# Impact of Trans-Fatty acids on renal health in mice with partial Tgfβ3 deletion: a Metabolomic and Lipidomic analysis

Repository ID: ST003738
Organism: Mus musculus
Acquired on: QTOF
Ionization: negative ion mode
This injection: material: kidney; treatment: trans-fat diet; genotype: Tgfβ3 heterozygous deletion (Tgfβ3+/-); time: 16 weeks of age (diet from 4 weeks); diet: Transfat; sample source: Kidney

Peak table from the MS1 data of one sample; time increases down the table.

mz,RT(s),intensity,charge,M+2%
403.984,1964,1.4e3,-,-
644.847,1964,1.3e3,-,-
294.886,1964,1.3e3,-,-
253.919,1964,1.2e3,-,-
576.861,1964,1.2e3,-,-
123.005,1964,1.1e3,-,-
722.790,1964,1.1e3,-,-
592.835,1964,1.1e3,-,-
378.918,1965,2.9e3,-,-
191.947,1965,2.7e3,-,-
162.983,1965,2.4e3,-,-
605.159,1965,1.5e3,-,-
688.953,1965,1.5e3,-,-
212.048,1965,1.4e3,-,-
494.029,1965,1.2e3,-,-
924.939,1965,1.1e3,-,-
588.960,1965,9.7e2,-,-
338.872,1966,3.8e3,-,-
788.945,1966,1.9e3,-,-
174.878,1966,1.9e3,-,-
562.970,1966,1.9e3,-,-
129.880,1966,1.8e3,-,-
406.860,1966,1.7e3,-,-
1065.991,1966,1.6e3,-,-
940.948,1966,1.6e3,-,-
514.012,1966,1.6e3,-,-
393.115,1966,1.6e3,-,-
162.839,1966,1.5e3,-,-
186.980,1966,1.4e3,-,-
423.126,1966,1.3e3,-,-
264.965,1966,1.3e3,-,-
158.939,1966,1.3e3,-,-
254.927,1966,1.2e3,-,-
480.015,1966,1.1e3,-,-
275.904,1966,1.1e3,-,-
393.172,1966,1.1e3,-,-
268.983,1966,1.0e3,-,-
392.882,1966,9.8e2,-,-
485.140,1967,3.3e3,-,-
128.878,1967,3.1e3,-,-
217.861,1967,2.8e3,-,-
456.007,1967,2.6e3,-,-
208.984,1967,2.4e3,-,-
173.871,1967,2.2e3,-,-
458.001,1967,1.7e3,-,-
738.950,1967,1.6e3,-,-
890.951,1967,1.6e3,-,-
469.988,1967,1.6e3,-,-
512.972,1967,1.6e3,-,-
790.957,1967,1.4e3,-,-
165.979,1967,1.3e3,-,-
740.960,1967,1.3e3,-,-
297.152,1967,1.2e3,-,-
163.926,1967,1.2e3,-,-
662.088,1967,1.1e3,-,-
299.932,1967,1.1e3,-,-
119.931,1967,1.1e3,-,-
445.979,1967,9.9e2,-,-
126.881,1968,3.9e3,-,-
218.869,1968,2.4e3,-,-
309.964,1968,2.3e3,-,-
160.842,1968,2.2e3,-,-
262.859,1968,1.9e3,-,-
373.954,1968,1.9e3,-,-
888.938,1968,1.8e3,-,-
938.935,1968,1.7e3,-,-
338.985,1968,1.6e3,-,-
170.871,1968,1.4e3,-,-
294.985,1968,1.4e3,-,-
68.996,1968,1.4e3,-,-
152.899,1968,1.4e3,-,-
178.994,1968,1.3e3,-,-
172.868,1968,1.3e3,-,-
263.868,1968,1.2e3,-,-
158.000,1968,1.2e3,-,-
236.978,1968,1.2e3,-,-
522.965,1968,1.2e3,-,-
592.841,1968,1.1e3,-,-
365.888,1968,1.0e3,-,-
778.955,1968,1.0e3,-,-
704.975,1968,1.0e3,-,-
1040.940,1968,1.0e3,-,-
1165.985,1968,9.6e2,-,-
130.888,1968,9.4e2,-,-
244.985,1969,3.5e3,-,-
420.841,1969,2.7e3,-,-
209.926,1969,1.7e3,-,-
762.953,1969,1.4e3,-,-
128.997,1969,1.4e3,-,-
143.937,1969,1.4e3,-,-
443.830,1969,1.3e3,-,-
690.963,1969,1.2e3,-,-
990.943,1969,1.2e3,-,-
129.868,1969,1.1e3,-,-
137.900,1969,1.0e3,-,-
213.917,1969,9.4e2,-,-
223.028,1970,3.4e3,-,-
840.954,1970,1.6e3,-,-
61.989,1970,1.3e3,-,-
854.968,1970,1.3e3,-,-
422.971,1970,1.3e3,-,-
462.973,1970,1.2e3,-,-
353.201,1970,1.2e3,-,-
912.941,1970,1.2e3,-,-
293.987,1970,1.1e3,-,-
528.973,1970,1.1e3,-,-
95.952,1970,1.1e3,-,-
678.961,1970,1.1e3,-,-
796.959,1970,1.0e3,-,-
1030.934,1970,9.6e2,-,-
129.976,1971,2.0e3,-,-
472.969,1971,1.3e3,-,-
754.972,1971,1.1e3,-,-
375.844,1971,1.0e3,-,-
640.968,1971,9.8e2,-,-
452.922,1972,2.3e3,-,-
562.967,1972,1.7e3,-,-
478.974,1972,1.4e3,-,-
439.888,1972,1.1e3,-,-
207.920,1972,1.0e3,-,-
612.964,1973,1.9e3,-,-
344.979,1973,1.6e3,-,-
666.839,1973,1.4e3,-,-
628.965,1973,1.1e3,-,-
846.956,1973,1.1e3,-,-
224.029,1973,1.1e3,-,-
728.960,1973,1.0e3,-,-
473.283,1973,1.0e3,-,-
578.968,1973,9.7e2,-,-
492.970,1974,3.8e3,-,-
656.883,1974,1.6e3,-,-
812.948,1974,1.5e3,-,-
776.960,1974,1.5e3,-,-
574.969,1974,1.2e3,-,-
466.874,1974,1.0e3,-,-
654.978,1974,1.0e3,-,-
460.213,1974,1.0e3,-,-
760.966,1974,9.7e2,-,-
588.896,1975,1.8e3,-,-
842.948,1975,1.2e3,-,-
624.965,1975,1.1e3,-,-
250.145,1975,1.0e3,-,-
474.192,1975,1.0e3,-,-
395.898,1975,1.0e3,-,-
432.183,1975,9.9e2,-,-
676.967,1976,1.5e3,-,-
668.839,1976,1.3e3,-,-
710.968,1976,1.1e3,-,-
542.966,1977,3.2e3,-,-
464.878,1977,1.8e3,-,-
712.956,1977,1.8e3,-,-
734.825,1978,1.1e3,-,-
726.964,1979,1.7e3,-,-
600.853,1979,1.4e3,-,-
826.956,1979,1.3e3,-,-
194.924,1980,3.4e3,-,-
612.807,1980,1.5e3,-,-
926.949,1980,1.0e3,-,-
188.933,1981,1.7e3,-,-
532.865,1981,1.3e3,-,-
143.941,1981,1.1e3,-,-
1024.929,1981,1.0e3,-,-
676.793,1981,1.0e3,-,-
756.956,1981,9.9e2,-,-
476.833,1982,1.9e3,-,-
680.794,1982,1.3e3,-,-
736.824,1982,9.6e2,-,-
542.822,1983,1.5e3,-,-
795.719,1983,1.0e3,-,-
856.949,1983,9.6e2,-,-
735.539,1984,1.5e3,-,-
610.808,1984,1.3e3,-,-
748.780,1984,1.2e3,-,-
398.887,1985,2.5e3,-,-
148.955,1985,9.5e2,-,-
86.953,1986,2.4e3,-,-
544.820,1986,1.8e3,-,-
138.891,1986,1.5e3,-,-
711.540,1986,1.4e3,-,-
836.473,1987,1.8e3,1,-
480.828,1987,9.6e2,-,-
148.918,1988,3.1e3,-,-
376.927,1988,1.6e3,-,-
393.894,1988,1.4e3,-,-
678.795,1988,1.3e3,-,-
576.973,1988,1.2e3,-,-
260.916,1989,2.6e3,-,-
136.894,1989,1.5e3,-,-
789.625,1989,1.2e3,-,-
342.855,1990,2.7e3,-,-
106.927,1990,1.6e3,-,-
206.875,1990,1.4e3,-,-
862.944,1990,1.2e3,-,-
746.781,1990,1.1e3,-,-
942.940,1990,9.6e2,-,-
88.945,1991,1.5e3,-,-
458.862,1991,1.5e3,-,-
344.858,1991,1.2e3,-,-
339.861,1991,1.1e3,-,-
296.914,1991,9.8e2,-,-
330.898,1992,2.5e3,-,-
478.829,1992,1.6e3,-,-
446.905,1992,1.5e3,-,-
408.843,1992,1.3e3,-,-
130.940,1994,3.4e3,-,-
257.919,1994,1.9e3,-,-
132.935,1994,1.4e3,-,-
148.939,1994,1.3e3,-,-
594.838,1994,9.6e2,-,-
492.907,1995,1.3e3,-,-
742.892,1995,1.2e3,-,-
792.885,1995,1.2e3,-,-
353.899,1995,1.0e3,-,-
214.912,1996,1.8e3,-,-
542.905,1996,1.3e3,-,-
876.952,1996,1.2e3,-,-
346.911,1996,1.1e3,-,-
120.897,1996,1.0e3,-,-
161.894,1997,3.2e3,-,-
642.897,1997,1.5e3,-,-
692.895,1997,1.3e3,-,-
592.901,1997,1.2e3,-,-
143.938,1997,1.2e3,-,-
546.817,1997,1.1e3,-,-
268.897,1999,1.1e3,-,-
662.821,1999,1.1e3,-,-
742.955,2000,1.5e3,-,-
268.982,2000,9.6e2,-,-
976.946,2000,9.6e2,-,-
173.963,2001,1.2e3,-,-
806.972,2001,1.2e3,-,-
642.960,2002,2.1e3,-,-
351.904,2002,1.9e3,-,-
892.944,2002,1.2e3,-,-
203.973,2003,2.6e3,-,-
750.959,2003,2.5e3,-,-
1036.993,2003,1.6e3,-,-
207.968,2004,3.7e3,-,-
692.957,2004,1.7e3,-,-
380.922,2004,1.5e3,-,-
186.934,2005,3.3e3,-,-
217.952,2005,2.2e3,-,-
326.878,2005,2.2e3,-,-
173.909,2005,2.0e3,-,-
97.946,2005,1.9e3,-,-
540.818,2005,1.5e3,-,-
539.896,2005,1.4e3,-,-
1075.617,2005,1.2e3,1,-
147.893,2005,1.1e3,-,-
113.941,2005,1.1e3,-,-
1061.638,2005,1.0e3,-,-
540.899,2005,9.6e2,-,-
201.941,2006,3.9e3,-,-
206.942,2006,2.4e3,-,-
188.942,2006,2.0e3,-,-
608.803,2006,1.1e3,-,-
140.900,2007,3.8e3,-,-
142.896,2007,3.1e3,-,-
145.896,2007,2.9e3,-,-
176.909,2007,2.8e3,-,-
349.904,2007,2.6e3,-,-
203.941,2007,2.5e3,-,-
187.942,2007,2.5e3,-,-
174.908,2007,2.0e3,-,-
57.962,2007,1.8e3,-,-
481.857,2007,1.8e3,-,-
130.928,2007,1.8e3,-,-
526.850,2007,1.8e3,-,-
512.873,2007,1.7e3,-,-
172.909,2007,1.5e3,-,-
143.944,2007,1.5e3,-,-
178.911,2007,1.3e3,-,-
141.890,2007,1.3e3,-,-
471.836,2007,1.3e3,-,-
390.905,2007,1.1e3,-,-
620.766,2007,1.1e3,-,-
335.862,2008,3.9e3,-,-
170.912,2008,2.1e3,-,-
456.861,2008,1.9e3,-,-
96.939,2008,1.8e3,-,-
334.866,2008,1.5e3,-,-
672.778,2008,1.5e3,-,-
404.845,2008,1.4e3,-,-
670.778,2008,1.4e3,-,-
175.910,2008,1.4e3,-,-
658.804,2008,1.1e3,-,-
674.780,2008,1.0e3,-,-
895.945,2009,3.9e3,-,-
276.895,2009,3.4e3,-,-
388.874,2009,3.0e3,-,-
163.978,2009,2.1e3,-,-
303.913,2009,1.9e3,-,-
831.950,2009,1.9e3,-,-
470.820,2009,1.8e3,-,-
900.949,2009,1.6e3,-,-
602.791,2009,1.6e3,-,-
483.856,2009,1.6e3,-,-
390.874,2009,1.6e3,-,-
654.804,2009,1.3e3,-,-
538.807,2009,1.2e3,-,-
520.833,2009,1.2e3,-,-
588.817,2009,1.1e3,-,-
732.749,2009,1.0e3,-,-
450.845,2010,3.8e3,-,-
177.957,2010,3.4e3,-,-
175.963,2010,3.2e3,-,-
232.893,2010,3.0e3,-,-
466.823,2010,3.0e3,-,-
160.976,2010,2.9e3,-,-
231.931,2010,2.6e3,-,-
115.991,2010,2.4e3,-,-
452.846,2010,2.3e3,-,-
92.903,2010,2.1e3,-,-
188.946,2010,2.1e3,-,-
586.816,2010,2.1e3,-,-
372.900,2010,2.0e3,-,-
418.894,2010,2.0e3,-,-
308.906,2010,1.9e3,-,-
116.986,2010,1.9e3,-,-
70.999,2010,1.9e3,-,-
774.950,2010,1.6e3,-,-
536.806,2010,1.6e3,-,-
534.806,2010,1.6e3,-,-
518.831,2010,1.5e3,-,-
157.931,2010,1.4e3,-,-
502.855,2010,1.4e3,-,-
666.769,2010,1.4e3,-,-
274.864,2010,1.4e3,-,-
582.802,2010,1.3e3,-,-
648.789,2010,1.3e3,-,-
97.005,2010,1.2e3,-,-
570.842,2010,1.1e3,-,-
650.789,2010,9.5e2,-,-
100.953,2011,3.6e3,-,-
138.907,2011,3.4e3,-,-
294.886,2011,2.6e3,-,-
850.953,2011,2.3e3,-,-
86.977,2011,2.2e3,-,-
800.956,2011,2.2e3,-,-
178.952,2011,1.9e3,-,-
248.884,2011,1.7e3,-,-
166.923,2011,1.7e3,-,-
596.779,2011,1.6e3,-,-
318.892,2011,1.6e3,-,-
824.946,2011,1.5e3,-,-
598.779,2011,1.5e3,-,-
118.896,2011,1.5e3,-,-
296.881,2011,1.4e3,-,-
505.802,2011,1.4e3,-,-
286.955,2011,1.3e3,-,-
874.943,2011,1.3e3,-,-
674.959,2011,1.2e3,-,-
478.819,2011,1.2e3,-,-
489.826,2011,1.2e3,-,-
94.917,2012,3.9e3,-,-
170.871,2012,3.7e3,-,-
310.859,2012,3.4e3,-,-
172.867,2012,3.4e3,-,-
263.866,2012,2.9e3,-,-
122.931,2012,2.9e3,-,-
182.897,2012,2.8e3,-,-
482.811,2012,2.7e3,-,-
120.938,2012,2.5e3,-,-
211.918,2012,2.4e3,-,-
207.919,2012,2.4e3,-,-
275.904,2012,2.3e3,-,-
163.925,2012,2.3e3,-,-
158.940,2012,2.2e3,-,-
421.839,2012,2.1e3,-,-
137.900,2012,2.1e3,-,-
148.955,2012,2.1e3,-,-
453.788,2012,1.9e3,-,-
297.827,2012,1.8e3,-,-
439.815,2012,1.6e3,-,-
171.876,2012,1.5e3,-,-
130.875,2012,1.5e3,-,-
567.773,2012,1.5e3,-,-
347.819,2012,1.5e3,-,-
583.749,2012,1.5e3,-,-
162.933,2012,1.4e3,-,-
243.891,2012,1.4e3,-,-
454.848,2012,1.4e3,-,-
511.828,2012,1.4e3,-,-
988.930,2012,1.3e3,-,-
423.838,2012,1.3e3,-,-
204.956,2012,1.3e3,-,-
262.937,2012,1.3e3,-,-
480.813,2012,1.3e3,-,-
140.996,2012,1.2e3,-,-
612.759,2012,1.2e3,-,-
165.936,2012,1.2e3,-,-
120.899,2012,1.1e3,-,-
1022.932,2012,1.1e3,-,-
134.914,2012,1.1e3,-,-
153.901,2012,1.0e3,-,-
194.951,2012,9.6e2,-,-
199.900,2013,2.9e3,-,-
938.933,2013,2.4e3,-,-
258.982,2013,2.3e3,-,-
305.861,2013,2.0e3,-,-
